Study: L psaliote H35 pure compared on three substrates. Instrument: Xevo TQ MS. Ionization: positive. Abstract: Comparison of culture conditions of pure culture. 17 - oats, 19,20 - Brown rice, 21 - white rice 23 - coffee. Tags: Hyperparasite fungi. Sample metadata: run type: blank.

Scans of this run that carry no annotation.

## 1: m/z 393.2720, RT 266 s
Strong (>30%): m/z 73.0285 131.0673 165.1623 229.1948 247.8372 254.8672 264.9951 270.8911 274.0888 274.8405 283.2424 293.3550 295.8843 295.9233 299.0920 299.8831 309.1806 310.8643 311.8329 313.1902 333.8242 349.0372 349.0623 350.9015 351.0736 352.8694 354.2282 355.1060 375.1007 375.8084
Medium (5-30%): m/z 156.9921 261.9203 276.9340 311.1710 334.9283 354.2591

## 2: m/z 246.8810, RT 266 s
Strong (>30%): m/z 144.9095 188.9108 206.9189
Medium (5-30%): m/z 110.9722 120.9544 123.0788 140.9561 142.9203 144.9199 148.8795 155.0766 158.9643 159.9956 161.0402 162.0113 166.9650 167.8663 169.0954 176.9897 183.0476 187.9103 188.0198 189.1471 191.0162 192.9771 192.9938 201.0468 205.9911 206.0061 206.9063 206.9898 207.0351 208.0954 229.1283 232.0976 243.1243

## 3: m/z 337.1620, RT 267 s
Strong (>30%): m/z 105.8627 117.0974 131.9927 159.1522 164.9647 172.8648 173.8698 174.0945 205.0396 224.0019 225.9001 231.9327 257.1701 257.3080 257.8274 257.8434 258.8686 278.9642 290.3494 297.2715 307.3846 309.1590 337.1648

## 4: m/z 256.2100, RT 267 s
Strong (>30%): m/z 133.0024
Medium (5-30%): m/z 122.9435 123.1161 129.0372 146.9132 150.9427 152.9426 153.0571 155.8608 156.9536 160.9081 174.9752 175.9505 175.9676 176.9268 180.9056 181.0166 186.9017 192.9322 192.9794 193.9058 196.0727 199.0169 200.9149 214.9029 215.0844 218.1331 221.8449 253.0409
Weak (<5%): m/z 87.0562 198.8943 216.0775

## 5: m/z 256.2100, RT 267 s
Strong (>30%): m/z 133.0009
Medium (5-30%): m/z 85.0791 106.9218 127.0294 137.9718 138.9718 153.0510 156.8713 156.9208 160.9692 168.9215 170.9559 174.9691 175.1016 180.9255 186.9070 195.0500 195.0652 196.9909 197.0329 197.9263 198.0435 199.0233 199.0881 199.9436 199.9680 201.0683 205.9092 214.9106 215.0895 217.9516 217.9656

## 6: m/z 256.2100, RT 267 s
Strong (>30%): m/z 133.0035
Medium (5-30%): m/z 79.0011 100.9506 102.9928 120.9615 130.9188 137.9660 141.1400 150.9266 152.9424 153.9434 156.9156 157.8734 161.9153 165.0134 168.9542 169.0807 174.9675 175.0905 175.8752 178.9784 185.0680 196.9826 197.8767 197.9336 198.9285 201.0439 201.9465 204.9458 209.1004 215.0840 216.8986 217.9603 218.0115 234.9141 237.0014

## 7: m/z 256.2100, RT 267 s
Strong (>30%): m/z 133.0007 174.9670
Medium (5-30%): m/z 60.0003 121.1063 130.9105 133.9366 156.0846 160.9109 166.9269 170.9544 173.9524 174.9182 174.9858 176.9361 177.9307 177.9657 186.9011 196.9069 200.9064 215.0754 216.9041 217.0387 217.9558 218.9430 241.0621 242.1046
Weak (<5%): m/z 84.9582 158.9481 163.1384 176.9268 196.9827 198.8705 208.9525 215.0227 218.1342 218.9012

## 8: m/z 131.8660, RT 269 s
Strong (>30%): m/z 74.0036 90.9703 106.0699

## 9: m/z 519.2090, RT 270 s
Strong (>30%): m/z 89.0599 215.1181 274.8123 285.8331 314.7045 320.8507 335.8536 348.7172 350.8281 358.9937 393.8502 396.3201 399.2176 415.9147 416.7825 419.8532 430.1074 435.8674 437.1337 470.9206 514.3008
Medium (5-30%): m/z 196.9747 197.8721 217.8624 269.9239 277.0922 281.0553 309.8830 329.0070 350.8773 370.4012 380.8828 391.8668 424.9707 477.2281 480.0949

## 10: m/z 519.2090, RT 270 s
Strong (>30%): m/z 103.9615 209.1115 216.9603 259.0113 303.0517 305.8430 308.0186 318.8360 324.3500 326.9652 334.1499 343.9194 363.8083 367.3590 379.2471 390.8006 395.0169 396.1173 397.8175 403.7558 416.7409 424.7157 439.7737 480.1198 482.1301 489.7314 504.2389
Medium (5-30%): m/z 129.0733 239.9525 241.8835 347.1895 348.1395 360.0967 381.4146 442.8286 504.8902

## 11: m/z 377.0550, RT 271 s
Strong (>30%): m/z 305.0637 309.0874 335.1687
Medium (5-30%): m/z 108.9331 121.9498 148.0028 157.0459 162.0810 178.0074 225.0820 225.9412 235.9901 237.0535 245.8798 247.9230 255.8573 263.0686 288.3219 294.8920 297.1213 303.9117 306.0778 307.9446 309.1021 310.1111 321.0668 331.9905 336.1682 339.1921 360.9129

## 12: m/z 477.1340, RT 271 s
Strong (>30%): m/z 477.1382
Medium (5-30%): m/z 157.0490 305.0658 369.2419 395.8986 405.1128
Weak (<5%): m/z 135.1161 174.1279 190.8241 204.0078 257.0899 285.8358 289.9418 301.0802 305.0479 305.8877 306.0594 309.0962 310.7971 311.9311 314.8176 328.3364 348.8831 349.7858 351.2082 352.0202 361.0966 368.8203 394.1191 395.8773 397.1718 397.2491 435.1339 438.1768 461.3506 464.3681

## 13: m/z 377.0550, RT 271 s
Strong (>30%): m/z 305.0621 309.1006
Medium (5-30%): m/z 73.0271 157.0466 193.0499 302.9319 306.0630 309.0882 310.0944 322.0651 335.1653 339.0755 340.1974 340.2411
Weak (<5%): m/z 132.0568 212.9177 248.8882 255.8038 264.0629 264.8884 276.8885 278.8964 280.9501 288.9638 289.0955 305.8986 311.1161 313.8020 316.8570 327.1910 331.0784 333.2475 335.1490 336.1709 337.1725 374.2764

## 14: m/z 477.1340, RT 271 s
Strong (>30%): m/z 477.1348
Medium (5-30%): m/z 288.0325 305.0605 305.0778 314.3160 405.1181 406.1124 431.1290 475.1665
Weak (<5%): m/z 157.0386 157.0495 196.9758 262.8517 283.1299 287.8134 289.0265 301.0768 306.0555 307.0796 307.9216 313.1388 314.7985 318.7873 327.7701 335.8129 350.8427 350.8690 353.1165 368.0356 383.3326 387.0120 389.9601 395.8719 396.1074 398.1677 409.1541

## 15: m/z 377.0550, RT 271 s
Strong (>30%): m/z 305.0649 309.0993
Medium (5-30%): m/z 73.0276 157.0473 171.0041 193.0453 306.0634 335.1663 337.1030
Weak (<5%): m/z 158.0533 166.0105 180.1431 187.1479 204.9455 245.9141 249.8852 254.0802 296.0369 296.9954 307.0658 310.0984 334.1517 335.0767 335.1872 336.1662 337.8898 339.0682

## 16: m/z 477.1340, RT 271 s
Strong (>30%): m/z 477.1383
Medium (5-30%): m/z 305.0640
Weak (<5%): m/z 153.0800 155.0782 157.0469 188.0330 257.0959 288.0330 305.7941 320.9092 328.2952 332.0568 339.3085 348.8238 350.8791 350.9246 360.0723 362.7947 367.2643 370.9167 376.7641 391.1751 392.8477 395.8778 396.0894 397.1711 405.1094 405.1264 409.1532 430.9938 431.1299 432.1180 435.2069 438.1829 438.2435 449.6698

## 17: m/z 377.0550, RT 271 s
Strong (>30%): m/z 305.0627 309.0985
Medium (5-30%): m/z 157.0493 193.0467 251.0748 261.0492 306.0634 321.0635 335.1710 338.1441
Weak (<5%): m/z 73.0284 194.0524 217.0522 253.1691 278.8963 299.1826 305.1631 310.0984 320.8936 340.2156 340.2375 360.1605

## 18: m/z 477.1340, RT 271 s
Strong (>30%): m/z 477.1349
Medium (5-30%): m/z 305.0653 395.8699
Weak (<5%): m/z 157.0461 173.0767 244.0212 257.0891 257.1067 262.8521 273.8874 279.1309 281.2687 288.0254 305.0433 305.1586 310.9337 322.8801 333.8120 350.8710 359.9852 365.8575 379.0956 390.8240 393.8606 395.3841 397.1631 398.1748 402.9463 405.1012 405.1267 409.1424 431.1240 431.1476 438.1926 439.2043 439.9328

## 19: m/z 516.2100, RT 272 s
Strong (>30%): m/z 73.0290 173.0818
Medium (5-30%): m/z 79.0600 149.0147 155.0652 175.0809 183.9779 205.0048 210.9547 217.1086 223.8729 236.9435 245.9812 250.9318 260.8943 269.0832 305.0805 305.8627 309.1060 324.9215 325.3912 350.8336 350.8481 356.7708 363.1715 373.1875 377.9692 391.0222 396.7154 405.9451 420.2388 421.8592 433.2693 457.7947 475.2087 491.7657

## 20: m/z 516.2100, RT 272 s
Strong (>30%): m/z 173.0835 360.8696
Medium (5-30%): m/z 73.0269 111.0426 139.1167 155.0694 175.0522 199.9736 217.1032 227.9699 245.8115 251.0493 269.8570 273.7768 306.8638 317.7855 331.9121 336.3828 362.9933 363.1708 368.8148 372.0292 373.2917 375.8015 376.7831 381.8016 384.9251 385.0029 399.1194 399.8201 409.7693 427.1103 430.8538 432.8917 438.8658 460.9023

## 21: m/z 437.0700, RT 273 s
Strong (>30%): m/z 355.2375 396.1769 396.2706 437.0757
Medium (5-30%): m/z 97.9722 104.1072 141.9679 170.9961 184.0124 198.0246 213.1617 241.0985 255.1444 256.9189 266.1686 309.7616 309.8383 310.1486 310.1674 310.2978 313.1709 321.9076 334.0208 338.9304 345.0762 353.2312 354.2446 356.2356 362.2253 379.0653 387.1140 392.2867 397.2697 399.3586 422.1327 429.1621

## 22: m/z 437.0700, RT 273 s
Strong (>30%): m/z 355.2400 396.2670
Medium (5-30%): m/z 115.9633 151.1179 170.0017 213.0430 240.0811 283.1258 286.8528 292.9331 297.9020 301.9769 315.8276 318.2744 322.8830 327.8494 332.2621 332.3095 334.0368 338.9319 338.9511 344.2964 351.0609 353.2265 353.9366 354.2247 354.8617 373.2521 395.0681 396.1835 397.1974 397.2785 398.1638 399.3551 401.1724 421.3402

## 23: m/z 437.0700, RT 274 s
Strong (>30%): m/z 355.2437 396.2671
Medium (5-30%): m/z 109.0959 155.9812 169.9976 182.0408 182.0785 210.1861 226.0657 227.0860 237.0958 255.1205 287.0692 293.8411 298.2284 309.8160 325.1894 329.8471 331.0497 331.8245 334.0295 338.8224 338.9236 354.1254 354.1697 375.1883 377.0013 379.0027 380.4365 395.1347 396.1760 397.2675 398.1791 398.2855 399.3470 399.3664

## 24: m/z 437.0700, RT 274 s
Strong (>30%): m/z 355.2458 396.2747
Medium (5-30%): m/z 100.9586 155.9866 173.0755 200.9704 243.2178 280.8701 285.9518 294.1517 297.2488 299.9005 320.8891 327.2542 335.0225 336.2335 336.8284 336.8975 338.9319 340.8064 345.2562 350.8329 353.2197 353.8507 354.2198 355.2319 356.2398 361.8987 363.8934 375.9325 377.1402 395.6674 395.7054 396.1835 399.3530 414.2764

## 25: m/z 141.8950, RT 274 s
Strong (>30%): m/z 102.0130
Medium (5-30%): m/z 60.9886 103.9577 120.0258
Weak (<5%): m/z 103.0152

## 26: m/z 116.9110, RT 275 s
Strong (>30%): m/z 91.0574

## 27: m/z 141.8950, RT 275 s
Strong (>30%): m/z 102.0128
Medium (5-30%): m/z 60.9862 103.9550 120.0232
Weak (<5%): m/z 78.9965

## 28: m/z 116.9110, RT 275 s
Strong (>30%): m/z 117.0691

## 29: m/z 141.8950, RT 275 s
Strong (>30%): m/z 102.0126
Medium (5-30%): m/z 60.9884 103.9561 120.0237
Weak (<5%): m/z 103.0157

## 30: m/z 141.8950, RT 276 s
Strong (>30%): m/z 102.0131
Medium (5-30%): m/z 60.9870 103.9565 120.0238
